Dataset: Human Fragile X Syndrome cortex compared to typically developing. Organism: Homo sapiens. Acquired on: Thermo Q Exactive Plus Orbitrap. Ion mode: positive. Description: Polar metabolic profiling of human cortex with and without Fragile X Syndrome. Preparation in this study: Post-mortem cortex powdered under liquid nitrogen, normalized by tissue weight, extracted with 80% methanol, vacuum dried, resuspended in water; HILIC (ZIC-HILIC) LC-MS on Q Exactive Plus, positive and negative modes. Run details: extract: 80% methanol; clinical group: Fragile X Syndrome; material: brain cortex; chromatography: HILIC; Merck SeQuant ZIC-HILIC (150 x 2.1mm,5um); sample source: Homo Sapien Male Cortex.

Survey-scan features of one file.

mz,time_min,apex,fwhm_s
670.953,11.78,2.3e5,17
220.925,11.78,1.0e5,71
762.777,11.81,1.6e5,7
693.496,11.81,1.1e5,16
759.978,11.83,1.3e5,12
693.555,11.83,1.3e5,19
735.818,11.86,1.0e5,18
760.009,11.88,1.8e5,15
714.975,11.88,1.2e5,12
884.628,11.88,1.0e5,10
933.940,11.88,1.0e5,22
933.998,11.88,9.1e4,10
142.948,11.90,1.5e5,64
722.047,11.90,9.2e4,7
148.060,11.90,7.2e4,26
705.138,11.93,2.0e5,7
714.474,11.93,1.5e5,10
115.081,11.93,6.3e4,10
775.956,11.98,8.7e4,13
383.240,11.98,6.0e4,16
188.139,12.00,3.1e5,20
659.670,12.00,1.2e5,38
428.275,12.00,7.1e4,70
988.760,12.03,1.3e5,51
252.134,12.05,1.6e5,20
735.559,12.05,1.3e5,16
933.885,12.05,1.2e5,18
261.004,12.05,1.1e5,12
698.528,12.05,1.0e5,18
633.734,12.05,9.3e4,18
670.688,12.05,8.1e4,9
118.123,12.05,6.4e4,16
76.076,12.05,5.9e4,18
988.879,12.08,1.2e5,20
704.972,12.08,1.1e5,18
712.699,12.08,7.9e4,15
660.055,12.08,7.0e4,25
604.549,12.08,6.3e4,9
157.170,12.10,6.6e5,73
250.038,12.10,2.9e5,20
161.980,12.10,6.4e4,32
735.625,12.12,1.9e5,15
988.642,12.15,2.0e5,34
714.725,12.15,1.9e5,26
714.642,12.17,2.0e5,15
769.059,12.17,1.1e5,57
884.735,12.17,8.3e4,7
487.213,12.20,2.2e5,22
714.892,12.20,1.4e5,28
651.206,12.20,8.7e4,55
158.173,12.20,7.9e4,55
776.140,12.20,7.5e4,7
159.100,12.20,5.4e4,10
203.007,12.22,1.4e5,70
659.900,12.22,1.2e5,32
156.158,12.22,1.1e5,63
144.982,12.25,4.5e5,10
146.980,12.25,2.3e5,7
722.544,12.25,1.5e5,9
651.129,12.25,1.3e5,45
779.700,12.25,9.6e4,6
140.126,12.25,6.4e4,20
102.055,12.25,5.7e4,9
179.991,12.25,5.2e4,15
112.087,12.25,4.9e4,16
325.160,12.27,2.1e5,18
250.051,12.27,1.5e5,54
722.719,12.27,1.1e5,19
884.522,12.27,8.4e4,7
183.186,12.27,8.2e4,15
705.222,12.29,2.4e5,31
714.559,12.29,1.8e5,35
769.150,12.29,1.1e5,36
164.930,12.29,8.5e4,47
599.165,12.29,6.9e4,10
233.161,12.32,3.4e5,22
988.701,12.32,9.3e4,13
612.767,12.32,8.4e4,12
779.518,12.32,6.7e4,10
100.025,12.32,6.6e4,32
201.973,12.32,6.0e4,20
650.975,12.34,1.7e5,26
775.955,12.34,1.5e5,10
748.384,12.34,1.1e5,20
659.592,12.34,8.1e4,12
705.557,12.34,7.6e4,15
704.887,12.34,6.7e4,10
405.060,12.34,6.6e4,9
140.143,12.34,5.5e4,15
103.087,12.37,7.8e4,31
775.882,12.37,7.2e4,17
142.123,12.37,5.5e4,17
212.212,12.37,5.2e4,7
884.786,12.39,1.1e5,26
659.979,12.39,6.0e4,13
705.473,12.44,1.4e5,39
722.546,12.44,8.0e4,10
779.608,12.46,7.3e4,9
150.058,12.46,6.4e4,12
769.241,12.49,1.5e5,12
254.147,12.49,1.4e5,25
769.423,12.49,1.1e5,9
698.394,12.49,6.4e4,10
200.139,12.49,5.9e4,15
185.111,12.51,5.7e5,10
215.154,12.51,3.7e5,10
159.100,12.51,7.1e4,44
197.129,12.51,7.1e4,19
276.155,12.51,5.2e4,12
214.155,12.54,2.3e5,19
218.186,12.54,2.2e5,41
215.139,12.54,1.3e5,23
147.106,12.54,1.0e5,12
258.110,12.54,5.7e4,23
249.067,12.54,5.4e4,17
147.118,12.56,9.8e4,13
212.106,12.56,8.0e4,32
198.113,12.56,6.7e4,15
111.056,12.56,6.2e4,45
167.082,12.59,1.8e5,32
705.055,12.59,1.7e5,45
147.108,12.59,1.2e5,15
988.526,12.59,1.1e5,16
779.519,12.59,1.1e5,10
130.082,12.59,7.2e4,12
367.135,12.61,2.8e5,17
651.052,12.61,1.5e5,29
360.033,12.61,1.0e5,16
443.253,12.61,9.6e4,17
258.061,12.61,8.6e4,13
101.108,12.61,7.9e4,25
670.776,12.61,7.0e4,12
337.169,12.61,4.8e4,10
358.200,12.63,4.1e5,17
304.066,12.63,2.6e5,19
722.511,12.63,1.2e5,23
276.071,12.63,1.1e5,16
194.045,12.63,9.8e4,13
140.126,12.63,6.6e4,23
156.138,12.63,5.4e4,26
82.066,12.63,5.2e4,13
191.103,12.66,5.2e5,20
148.110,12.66,1.5e5,19
650.898,12.66,1.5e5,16
366.041,12.66,1.4e5,20
805.762,12.66,1.0e5,19
112.076,12.66,1.0e5,28
286.056,12.66,1.0e5,17
315.188,12.66,9.3e4,16
204.171,12.66,8.9e4,34
212.085,12.66,5.9e4,23
156.102,12.66,5.8e4,51
289.041,12.66,5.3e4,20
256.101,12.66,5.1e4,10
267.059,12.68,8.1e4,25
185.069,12.68,7.9e4,20
114.128,12.68,7.5e4,66
226.086,12.68,6.4e4,15
170.093,12.68,6.1e4,58
80.050,12.68,5.9e4,38
148.097,12.68,5.1e4,19
191.077,12.71,3.2e5,28
210.109,12.71,2.1e5,26
209.075,12.71,1.3e5,31
271.143,12.71,1.3e5,51
355.154,12.71,1.1e5,89
988.703,12.71,8.2e4,17
136.084,12.71,5.5e4,25
141.091,12.71,5.2e4,17
779.608,12.73,7.2e4,12
161.096,12.73,6.0e4,26
125.107,12.76,6.1e4,44
83.086,12.76,5.9e4,58
144.982,12.78,5.8e5,6
255.097,12.78,3.9e5,33
146.980,12.78,2.3e5,7
659.979,12.80,8.6e4,22
712.572,12.80,7.6e4,12
933.885,12.83,1.1e5,22
714.475,12.83,9.0e4,19
933.775,12.85,1.2e5,15
651.128,12.88,1.4e5,47
159.157,12.88,5.4e4,23
109.102,12.90,5.7e4,29
149.060,12.90,4.3e4,10
650.820,12.93,1.2e5,7
142.086,12.93,5.6e4,25
138.074,12.95,2.1e5,32
748.314,12.95,1.3e5,12
83.015,12.95,6.6e4,73
115.095,12.95,5.4e4,23
714.642,12.97,1.6e5,33
659.669,12.97,9.3e4,12
279.101,12.97,6.1e4,51
256.263,12.97,5.4e4,17
698.461,13.00,1.5e5,16
161.980,13.00,6.0e4,10
933.830,13.02,2.3e5,15
659.748,13.02,1.5e5,15
76.076,13.02,6.7e4,26
705.305,13.05,1.8e5,17
83.050,13.05,5.5e4,15
748.280,13.07,1.1e5,17
175.110,13.10,3.9e5,26
814.370,13.10,1.7e5,12
175.131,13.10,1.2e5,28
988.703,13.12,1.8e5,13
748.530,13.12,8.7e4,14
133.101,13.12,7.5e4,54
175.095,13.14,9.5e4,23
386.207,13.17,4.4e5,20
705.388,13.17,1.2e5,9
219.070,13.17,8.2e4,28
131.101,13.17,5.9e4,17
219.083,13.19,3.1e5,22
238.115,13.22,1.7e5,23
213.075,13.22,1.3e5,22
175.111,13.24,4.7e5,26
175.129,13.24,2.0e5,25
349.230,13.24,1.4e5,14
175.044,13.24,6.6e4,14
157.108,13.26,1.9e5,25
179.090,13.26,1.3e5,20
371.212,13.26,1.1e5,13
235.057,13.26,7.5e4,14
175.127,13.29,5.0e5,28
175.113,13.29,4.4e5,26
175.107,13.29,1.4e5,28
114.103,13.29,1.1e5,28
705.054,13.29,9.3e4,31
261.175,13.29,8.8e4,22
143.154,13.29,4.9e4,69
769.150,13.31,8.8e4,12
122.578,13.31,8.1e4,19
177.126,13.31,7.2e4,15
149.060,13.31,5.0e4,45
122.076,13.34,5.7e5,26
775.955,13.34,1.8e5,13
776.141,13.34,1.5e5,6
112.087,13.34,1.2e5,42
130.590,13.34,1.0e5,22
988.583,13.34,1.0e5,13
912.728,13.36,1.0e5,13
659.670,13.36,8.1e4,29
650.898,13.36,7.2e4,25
933.774,13.39,1.9e5,9
776.103,13.39,1.5e5,9
988.702,13.43,1.3e5,17
988.525,13.43,9.4e4,16
115.054,13.43,4.1e4,22
313.176,13.46,3.7e4,17
722.649,13.48,9.9e4,17
805.800,13.48,8.6e4,13
118.091,13.48,5.3e4,61
175.141,13.48,4.4e4,6
161.980,13.56,5.6e4,66
650.974,13.58,6.6e4,25
650.820,13.58,6.5e4,12
232.170,13.58,5.0e4,37
130.123,13.58,4.9e4,98
297.242,13.58,4.6e4,20
172.097,13.58,4.0e4,19
167.154,13.60,5.2e4,44
187.097,13.60,4.9e4,23
714.476,13.60,4.9e4,13
85.077,13.60,4.8e4,25
255.232,13.60,4.2e4,28
933.831,13.63,7.7e4,22
172.112,13.63,6.3e4,48
216.158,13.63,4.9e4,69
144.102,13.63,4.5e4,12
933.941,13.65,1.1e5,18
253.216,13.65,4.7e4,36
212.212,13.65,4.6e4,70
122.072,13.65,4.1e4,18
148.061,13.65,3.9e4,20
748.245,13.68,9.5e4,18
374.129,13.68,8.2e4,16
651.128,13.68,5.5e4,7
124.076,13.68,3.9e4,12
105.074,13.70,4.2e4,34
189.135,13.73,4.4e5,25
705.223,13.73,7.7e4,12
659.747,13.73,6.1e4,29
288.196,13.73,4.0e4,22
79.022,13.75,4.8e4,20
243.186,13.77,5.7e4,35
86.006,13.77,3.9e4,20
126.092,13.77,3.7e4,16
659.901,13.82,8.8e4,15
884.736,13.82,7.9e4,12
172.146,13.82,4.2e4,10
164.067,13.82,3.8e4,13
127.123,13.82,3.5e4,23
215.154,13.85,3.5e5,39
988.643,13.85,7.5e4,20
952.124,13.85,5.6e4,9
271.227,13.85,3.9e4,13
933.886,13.87,7.2e4,16
201.973,13.87,6.0e4,143
99.092,13.87,4.6e4,60
838.071,13.90,8.3e4,10
139.075,13.90,4.1e4,7
988.761,13.92,1.2e5,10
159.075,13.92,4.8e4,67
202.217,13.94,4.0e4,29
181.031,13.94,3.6e4,15
698.597,13.97,4.3e4,12
144.102,13.97,4.0e4,12
134.118,13.97,3.7e4,26
154.086,13.97,3.3e4,10
169.097,13.99,4.1e4,13
305.218,14.02,1.6e5,42
933.720,14.02,7.0e4,22
122.072,14.02,4.3e4,9
238.167,14.02,3.7e4,20
933.831,14.04,1.0e5,26
155.107,14.04,3.9e4,20
242.175,14.04,3.6e4,35
148.061,14.07,4.2e4,12
218.212,14.07,3.9e4,19
186.114,14.07,3.9e4,23
171.142,14.07,3.0e4,7
805.915,14.09,4.2e4,12
101.108,14.09,3.2e4,22
837.911,14.12,4.4e4,9
288.196,14.12,3.9e4,12
180.138,14.12,3.8e4,20
805.798,14.14,9.9e4,20
705.222,14.14,9.1e4,13
85.077,14.14,4.2e4,54
75.056,14.19,4.7e4,50
169.097,14.19,4.3e4,37
365.207,14.19,4.2e4,25
222.112,14.21,3.7e4,42
138.055,14.21,3.2e4,9
125.020,14.24,3.3e4,7
722.615,14.26,8.2e4,12
988.525,14.26,4.8e4,19
271.227,14.26,3.6e4,18
252.171,14.29,4.5e4,38
156.050,14.29,4.4e4,79
186.912,14.29,2.9e4,12
137.025,14.31,4.3e4,37
251.070,14.31,3.5e4,7
126.055,14.36,3.3e4,15
193.095,14.38,4.8e4,35
177.958,14.38,4.4e4,35
118.090,14.38,4.0e4,18
155.118,14.38,3.5e4,19
112.076,14.41,4.0e4,31
748.457,14.41,3.9e4,12
153.091,14.41,3.5e4,16
122.097,14.41,3.2e4,13
152.107,14.43,4.7e4,37
148.060,14.43,4.0e4,15
389.345,14.43,3.9e4,9
154.086,14.46,4.7e4,28
160.170,14.46,4.4e4,29
186.185,14.46,3.9e4,25
171.157,14.46,2.9e4,13
243.186,14.48,4.9e4,29
272.186,14.48,4.2e4,57
192.138,14.51,3.5e4,20
101.108,14.51,3.2e4,13
988.585,14.55,4.5e4,18
143.154,14.55,3.8e4,13
226.180,14.55,3.6e4,32
238.167,14.55,3.3e4,7
118.091,14.58,4.5e4,39
212.106,14.58,4.5e4,13
220.133,14.58,4.0e4,64
121.966,14.58,3.6e4,7
138.055,14.58,3.6e4,19
988.467,14.60,4.1e4,12
698.526,14.63,6.3e4,16
170.093,14.63,4.7e4,70
884.576,14.65,4.8e4,15
107.086,14.65,4.5e4,73
120.024,14.68,3.6e4,13
172.146,14.68,3.5e4,19
118.083,14.70,4.4e4,48
182.009,14.70,3.6e4,25
138.091,14.70,3.6e4,13
257.968,14.70,3.4e4,20
124.044,14.70,3.2e4,9
181.031,14.70,3.2e4,12
180.067,14.70,3.1e4,26
186.185,14.72,4.6e4,12
136.112,14.72,4.0e4,18
115.064,14.72,3.7e4,22
109.076,14.75,4.3e4,80
933.940,14.77,5.4e4,9
212.087,14.77,4.3e4,10
251.070,14.77,3.5e4,12
183.102,14.80,3.6e4,25
136.076,14.82,3.3e4,12
150.058,14.85,5.3e4,98
161.980,14.85,4.1e4,53
325.143,14.85,4.0e4,45
